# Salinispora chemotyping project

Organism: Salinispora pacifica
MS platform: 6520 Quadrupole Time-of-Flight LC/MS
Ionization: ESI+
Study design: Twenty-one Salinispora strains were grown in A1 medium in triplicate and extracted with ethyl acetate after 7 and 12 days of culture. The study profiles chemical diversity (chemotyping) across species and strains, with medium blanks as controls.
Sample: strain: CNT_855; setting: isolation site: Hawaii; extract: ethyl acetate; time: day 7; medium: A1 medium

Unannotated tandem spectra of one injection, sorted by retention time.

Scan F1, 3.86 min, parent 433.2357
BEGIN PEAKS
109.0648 93
118.0741 46
119.0505 23
123.0823 13
129.0705 18
137.0588 100
165.0876 10
235.0351 9
240.1018 16
276.2719 11
END PEAKS

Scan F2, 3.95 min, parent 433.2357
BEGIN PEAKS
109.0641 100
116.8991 4
119.0362 18
137.0613 24
202.0793 4
239.0376 6
354.9372 3
385.8646 14
385.8856 5
401.2008 4
END PEAKS

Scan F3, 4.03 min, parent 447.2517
BEGIN PEAKS
105.0735 8
123.0536 7
151.0305 8
151.0771 99
165.8668 8
167.1014 22
247.7599 15
249.0506 100
250.0601 17
263.0650 70
END PEAKS

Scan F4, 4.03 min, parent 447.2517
BEGIN PEAKS
105.0693 100
105.1055 9
105.1200 4
110.0463 5
123.0775 32
123.0891 14
133.0669 44
190.0020 4
249.0524 16
399.6759 6
END PEAKS

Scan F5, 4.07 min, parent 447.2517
BEGIN PEAKS
109.0637 11
123.0782 8
125.1318 7
235.0355 100
249.0515 75
250.0563 12
263.0691 10
337.1974 9
377.2418 15
429.2367 21
END PEAKS

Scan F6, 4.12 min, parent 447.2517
BEGIN PEAKS
109.0628 17
151.0735 12
235.0349 99
235.0849 21
236.0343 13
248.9905 19
249.0517 100
263.2610 6
429.2402 28
447.2475 16
END PEAKS

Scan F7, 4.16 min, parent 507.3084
BEGIN PEAKS
137.0960 72
137.1219 16
263.0648 100
264.0661 20
277.0835 32
281.0798 41
489.3013 86
490.2877 20
491.2584 17
507.3145 35
END PEAKS

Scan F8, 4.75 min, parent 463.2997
BEGIN PEAKS
110.0317 100
156.0746 69
156.0902 18
279.0271 46
337.1636 54
338.1675 16
377.1505 44
377.6775 13
460.7767 11
463.3023 53
END PEAKS

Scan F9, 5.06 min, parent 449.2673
BEGIN PEAKS
109.0628 13
137.0599 32
138.0586 17
179.0086 17
233.8477 3
235.0366 100
235.1650 6
249.0337 7
253.0459 6
449.2721 3
END PEAKS

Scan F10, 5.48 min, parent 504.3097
BEGIN PEAKS
119.0572 18
119.0870 85
160.9987 86
161.0530 8
165.0954 100
165.1320 7
165.1547 7
183.0974 40
330.8299 7
366.7621 10
END PEAKS

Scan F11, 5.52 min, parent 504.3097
BEGIN PEAKS
105.0690 31
106.0568 10
119.0860 100
133.0583 24
133.0898 8
147.0782 16
151.0311 48
165.0884 48
165.1368 6
215.1445 10
END PEAKS

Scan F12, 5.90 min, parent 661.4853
BEGIN PEAKS
189.9549 3
214.1050 2
349.6860 1
468.3592 2
512.1802 5
520.0062 3
615.1744 1
657.7222 4
659.4562 3
661.4906 100
END PEAKS

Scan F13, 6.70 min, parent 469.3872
BEGIN PEAKS
139.8499 14
307.8145 4
469.3864 100
END PEAKS
